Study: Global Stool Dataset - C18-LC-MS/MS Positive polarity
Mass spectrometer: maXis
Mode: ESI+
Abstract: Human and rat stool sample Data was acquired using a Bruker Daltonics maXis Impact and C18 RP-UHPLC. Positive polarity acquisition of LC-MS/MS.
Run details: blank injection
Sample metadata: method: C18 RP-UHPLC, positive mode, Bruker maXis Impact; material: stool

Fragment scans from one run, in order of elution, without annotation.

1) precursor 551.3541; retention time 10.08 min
```
127.9910  7
147.0036  7
207.0300  7
219.1135  7
235.1773  8
249.8984  7
254.1616  7
256.0602  7
271.0859  8
273.0872  7
288.8554  7
301.1422  7
339.2216  7
365.7469  9
371.1572  7
390.2530  7
426.2213  11
444.1881  7
465.2289  11
497.5390  7
505.4355  10
551.3552  100
```

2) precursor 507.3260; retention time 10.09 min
```
135.0387  11
169.0311  10
187.0284  10
197.9817  10
230.1082  10
261.1201  11
261.9828  11
297.1950  12
309.1557  10
340.2145  11
370.1469  10
373.1512  10
393.0223  11
405.1131  11
421.2283  10
422.2214  10
431.1641  11
434.2300  11
450.8192  10
462.1668  10
505.3328  11
507.3285  100
```

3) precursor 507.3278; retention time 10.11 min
```
134.0172  8
155.0693  7
177.1109  7
179.9101  7
181.0182  8
199.9247  7
214.1226  8
240.0276  7
249.2108  8
271.0806  9
296.9175  7
296.9689  9
349.1895  8
365.0175  7
381.1962  8
410.0451  7
421.2225  9
436.2350  10
437.1447  7
438.0595  9
463.2400  8
507.3286  100
```

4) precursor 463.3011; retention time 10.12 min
```
127.0348  7
157.0284  8
186.0854  8
210.9870  7
230.0932  7
240.0953  9
240.9616  6
246.8816  10
248.8783  6
252.0006  7
258.0935  9
307.0623  7
327.1818  7
328.1475  7
331.1212  7
353.2014  6
366.7018  7
375.2278  7
389.2602  7
444.6617  7
456.2376  7
463.3024  100
```

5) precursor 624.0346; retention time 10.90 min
```
267.9395  2
269.9393  2
274.9266  2
289.9427  2
290.9197  2
311.9521  2
329.9586  2
331.9568  4
351.9628  2
391.9692  2
393.9688  2
413.9733  3
415.9714  4
455.9840  3
457.9873  2
475.9933  5
477.9903  7
540.0084  11
541.0100  5
558.0200  7
622.0288  100
624.0310  3
```

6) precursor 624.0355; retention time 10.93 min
```
247.9263  3
289.9428  2
291.9380  4
292.9246  2
309.9509  2
331.9538  2
332.9394  2
349.9611  3
351.9579  2
393.9683  5
413.9711  3
415.9737  3
455.9861  3
457.9822  3
475.9954  3
477.9898  8
540.0051  17
540.0981  2
541.0153  2
558.0155  8
622.0303  100
624.0307  5
```

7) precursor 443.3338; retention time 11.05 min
```
129.9912  8
167.0499  7
180.0941  8
195.0560  8
215.0486  9
218.0673  8
222.2376  9
225.1666  9
271.0676  13
274.0604  9
280.9646  9
299.1481  7
301.1351  7
304.8094  7
325.0618  10
341.2375  10
355.2186  8
357.2362  8
360.1916  7
383.1819  8
387.0437  10
443.3357  100
```

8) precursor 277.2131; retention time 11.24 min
```
95.0746  12
113.0566  10
122.0373  10
128.0742  12
149.0223  100
150.0291  14
158.9772  11
162.1280  10
163.0226  9
167.0675  10
179.0791  10
187.0909  10
205.1067  11
206.1242  12
213.0273  12
218.1100  13
229.9966  11
234.1255  12
236.2026  10
237.1444  10
249.1524  10
253.9492  10
```

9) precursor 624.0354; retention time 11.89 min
```
269.9297  2
287.9494  2
288.9942  2
289.9443  2
291.9351  2
329.9588  3
331.9523  3
333.9521  2
349.9731  2
351.9581  3
393.9707  6
413.9696  6
415.9744  4
455.9893  7
457.9844  2
475.9904  7
477.9894  6
540.0048  14
541.0070  2
558.0200  4
622.0295  100
624.0345  2
```

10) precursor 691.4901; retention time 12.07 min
```
133.0847  21
172.8382  13
187.0773  16
245.0204  14
294.1836  16
307.1910  15
324.7983  27
326.1160  17
341.1315  14
360.2139  14
364.9109  15
373.2278  21
376.2870  14
386.2773  14
405.3210  15
413.3116  13
416.9200  13
424.1266  13
486.1829  18
492.8412  15
540.9761  15
691.4921  100
```

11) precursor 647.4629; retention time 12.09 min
```
59.9745  58
120.0756  66
158.9610  68
171.0625  73
184.8978  64
201.0109  61
232.1206  69
273.1889  77
311.2491  58
313.2582  66
333.2621  100
335.1517  54
365.1368  62
369.1378  62
374.2318  69
392.8290  54
427.3133  67
441.2727  57
447.3101  72
475.0638  58
487.3231  63
644.7451  74
```

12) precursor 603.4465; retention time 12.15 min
```
176.1046  11
190.0993  10
195.1783  8
199.0265  10
217.0413  11
260.1736  11
268.9251  8
273.1761  8
274.8740  9
301.1335  13
302.9074  9
304.1957  8
320.9573  8
323.2261  9
327.2299  21
337.1895  8
379.2546  8
417.2332  8
420.2268  9
473.0028  9
601.4372  13
603.4448  100
```

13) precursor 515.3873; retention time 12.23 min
```
173.9167  8
209.0973  8
211.0478  9
226.0498  8
228.9159  11
230.9957  7
231.0896  10
235.1622  9
262.9124  9
263.1928  8
305.0942  7
306.9824  7
310.9409  7
327.2256  8
329.8350  7
342.0210  7
393.1565  7
419.1232  8
428.0949  8
457.2786  8
510.1614  9
515.3898  100
```

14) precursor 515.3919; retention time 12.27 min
```
134.0565  8
173.0240  8
195.0726  9
197.0432  12
216.9328  9
226.0886  9
256.8401  11
267.3204  9
271.9126  9
272.0044  11
287.1655  10
295.2041  8
297.2328  9
308.9811  8
315.9910  10
326.1307  9
327.0179  10
334.1920  14
401.1662  9
417.1437  8
458.2610  10
515.3882  100
```

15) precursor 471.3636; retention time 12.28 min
```
140.0648  17
154.0290  10
156.0163  12
167.9886  11
184.8859  15
198.0154  10
229.1655  10
235.1348  10
245.1483  11
307.1042  10
307.2889  9
309.2153  10
345.1121  10
357.1800  9
367.0712  9
402.1860  13
433.2387  10
445.9957  9
455.3720  10
469.1888  9
469.3639  10
471.3643  100
```

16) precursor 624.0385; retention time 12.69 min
```
168.0031  2
246.9209  2
274.9364  2
289.9435  3
290.9279  2
291.9377  2
309.9499  2
331.9498  4
351.9609  2
393.9672  6
413.9743  6
415.9714  7
455.9901  3
475.9915  4
477.9889  5
494.0027  2
540.0077  13
541.0107  2
558.0173  5
559.0145  2
622.0293  100
624.0315  5
```

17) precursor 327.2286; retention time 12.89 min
```
95.0850  8
116.9748  8
159.0878  8
187.2299  8
192.8747  7
194.8686  8
209.1291  6
211.2010  7
214.8681  6
215.9329  6
216.8949  7
217.8924  7
225.8915  7
233.8922  9
235.8961  11
243.8832  7
251.9088  7
263.8965  7
266.1162  6
284.2896  6
325.2128  16
327.2289  100
```

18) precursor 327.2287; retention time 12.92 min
```
95.0851  13
115.9669  14
119.0934  11
127.9620  13
161.0974  11
165.1133  13
174.1057  14
187.1075  11
210.8806  22
210.9903  11
212.8799  11
215.8816  12
220.8793  13
230.8622  11
233.8962  11
240.9249  15
246.9039  13
279.9129  11
285.2771  12
325.1734  14
325.2143  21
327.2282  100
```

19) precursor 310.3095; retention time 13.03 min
```
107.0827  15
109.0997  12
129.0662  12
133.1011  18
145.1062  14
145.1254  12
149.0312  15
151.0343  16
156.1470  15
160.9940  17
170.0772  13
172.1104  16
189.1306  12
196.0654  13
253.9816  14
254.8757  18
256.2630  13
267.0545  16
271.2678  17
273.0941  12
308.2030  16
310.3086  100
```

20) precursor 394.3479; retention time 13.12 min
```
98.9767  8
106.0608  7
116.9835  7
127.9508  8
133.0919  7
134.0933  15
149.0208  11
165.0928  7
171.0819  7
179.0370  7
181.0480  7
184.9938  11
199.0058  7
202.1686  7
316.0995  7
323.2578  10
324.2638  11
349.1978  7
350.1918  8
351.2586  7
355.2224  7
394.3468  100
```

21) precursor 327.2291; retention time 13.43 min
```
117.9560  7
124.0861  11
135.0413  6
137.1421  6
146.0992  7
174.9934  7
194.8870  7
202.8757  10
210.8821  11
215.8995  9
232.8759  8
233.8995  10
256.9743  6
267.1746  6
281.0515  10
283.0511  6
284.2979  15
285.2781  11
311.2919  11
325.2149  15
325.3273  7
327.2296  100
```

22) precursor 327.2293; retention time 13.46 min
```
95.0834  11
109.0832  10
109.1005  12
115.9628  11
156.0165  10
160.9082  10
169.1891  10
174.1110  11
186.2197  16
206.8473  10
210.8855  16
212.8795  11
230.9114  10
235.8986  12
243.9239  11
245.8767  16
256.2641  17
256.9029  12
270.2799  10
285.2765  13
325.2097  27
327.2301  100
```

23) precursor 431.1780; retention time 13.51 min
```
107.0558  8
187.0286  7
192.1080  7
201.1747  8
212.0424  7
220.0975  7
227.1510  7
281.1346  7
287.3611  8
303.3746  8
327.2240  7
385.3058  10
389.2919  8
393.3040  7
401.1266  7
415.1440  13
416.1570  14
417.1530  7
428.3378  7
428.7287  8
429.3010  7
431.1780  100
```

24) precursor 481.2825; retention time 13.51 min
```
107.0846  8
146.1038  8
149.0352  9
152.0079  10
198.0575  8
199.0658  9
206.1217  9
207.1418  10
208.1672  8
208.8388  8
270.9500  9
291.1169  8
295.2180  8
315.1155  8
320.0321  9
331.2590  7
343.2221  9
368.4361  8
443.3079  8
451.2376  8
479.3371  11
481.2826  100
```

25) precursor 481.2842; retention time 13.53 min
```
153.9404  7
160.8805  7
176.0309  6
215.0579  7
224.1266  8
312.1588  7
312.8686  6
320.0075  6
322.1481  6
343.2209  8
355.2072  7
361.1661  6
363.3452  6
379.3324  7
389.4648  7
400.2794  6
410.2672  6
430.9297  9
433.2104  7
441.2112  7
441.3122  7
481.2822  100
```

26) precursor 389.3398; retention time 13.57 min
```
121.0267  17
135.1129  13
149.0233  100
166.0828  11
167.0397  18
169.0521  11
201.1665  15
225.0441  11
263.0417  12
281.1715  12
285.2424  14
294.8051  11
296.1308  15
301.1873  11
322.2409  11
341.2012  11
345.3120  11
346.1769  12
350.2310  16
367.1822  13
387.1680  12
389.3414  39
```

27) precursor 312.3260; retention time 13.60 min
```
91.9938  11
105.0661  12
116.1086  16
122.0595  13
130.1183  12
132.9863  10
148.0904  10
155.1363  12
163.0382  10
163.0686  11
177.0159  12
196.9708  15
197.1299  11
215.1334  10
230.1297  11
243.1669  15
256.2616  10
257.1272  11
265.1519  15
271.1399  10
297.1851  10
312.3279  100
```

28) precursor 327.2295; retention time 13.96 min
```
115.9626  18
125.1378  6
183.1885  6
186.2217  9
202.8926  6
210.8845  7
212.8789  10
215.8868  15
222.8754  8
231.8849  6
233.8997  8
236.8953  10
238.8766  8
240.8828  8
245.8771  8
256.2655  6
261.8954  8
280.0292  7
285.3068  6
288.9640  6
325.2120  16
327.2303  100
```

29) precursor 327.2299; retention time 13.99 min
```
98.9912  5
115.9655  7
137.1281  6
145.0990  6
186.2209  8
192.8732  17
199.0295  6
210.8847  9
212.8857  6
215.8902  24
217.8988  5
225.1633  7
236.8905  5
243.8830  11
251.9186  8
256.2609  10
261.2458  6
261.8915  6
264.8900  6
279.1718  5
325.2081  20
327.2294  100
```

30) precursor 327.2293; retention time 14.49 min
```
109.1039  8
143.1210  8
168.1747  7
184.9200  7
186.2180  10
192.8743  12
204.8533  8
205.8852  9
210.8817  8
217.8819  16
218.8846  7
220.8704  23
222.8652  9
228.1741  7
233.8985  13
238.8800  13
243.8859  13
251.9159  9
261.8931  19
263.8904  12
325.2151  16
327.2292  100
```
